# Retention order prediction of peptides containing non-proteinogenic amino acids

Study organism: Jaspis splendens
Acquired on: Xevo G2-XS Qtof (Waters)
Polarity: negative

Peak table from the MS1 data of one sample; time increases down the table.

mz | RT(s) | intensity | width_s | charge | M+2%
100.931 | 496 | 3.2e2 | 2 | - | -
199.805 | 496 | 4.0e2 | 2 | - | -
675.345 | 497 | 3.3e2 | 2 | - | -
633.332 | 497 | 2.9e2 | 1 | - | -
199.813 | 498 | 2.7e2 | 1 | - | -
229.182 | 498 | 3.0e2 | 3 | - | -
100.933 | 498 | 5.1e2 | 1 | - | -
295.157 | 499 | 4.3e2 | 3 | - | -
339.201 | 501 | 2.6e2 | 1 | - | -
325.185 | 501 | 3.0e2 | 2 | - | -
339.215 | 501 | 2.4e2 | 0 | - | -
325.191 | 501 | 3.4e2 | 1 | - | -
195.817 | 501 | 3.3e2 | 1 | - | -
710.234 | 501 | 6.2e2 | 1 | - | -
746.234 | 502 | 2.8e2 | 1 | - | -
745.247 | 502 | 3.9e2 | 1 | - | -
753.256 | 502 | 3.3e2 | 1 | - | -
745.216 | 502 | 6.3e2 | 1 | - | -
116.934 | 502 | 4.1e2 | 1 | 1 | -
195.825 | 502 | 2.9e2 | 1 | - | -
100.933 | 503 | 4.3e2 | 1 | - | -
827.176 | 503 | 3.9e2 | 1 | - | -
753.273 | 503 | 5.8e2 | 1 | - | -
295.166 | 503 | 3.2e2 | 1 | - | -
809.186 | 503 | 3.2e2 | 2 | - | -
739.228 | 503 | 2.7e2 | 1 | - | -
754.260 | 503 | 4.8e2 | 1 | - | -
811.169 | 504 | 2.8e2 | 3 | - | -
826.173 | 504 | 2.9e2 | 1 | - | -
153.870 | 504 | 2.5e2 | 1 | - | -
826.189 | 504 | 4.6e2 | 3 | - | -
756.264 | 504 | 4.1e2 | 1 | - | -
227.164 | 504 | 2.6e2 | 1 | - | -
825.186 | 504 | 5.4e2 | 2 | - | -
827.216 | 504 | 2.8e2 | 2 | - | -
811.189 | 504 | 3.6e2 | 1 | - | -
1418.501 | 504 | 2.6e2 | 2 | - | -
295.153 | 505 | 5.0e2 | 3 | - | -
134.895 | 505 | 2.5e2 | 1 | - | -
741.236 | 505 | 2.5e2 | 2 | - | -
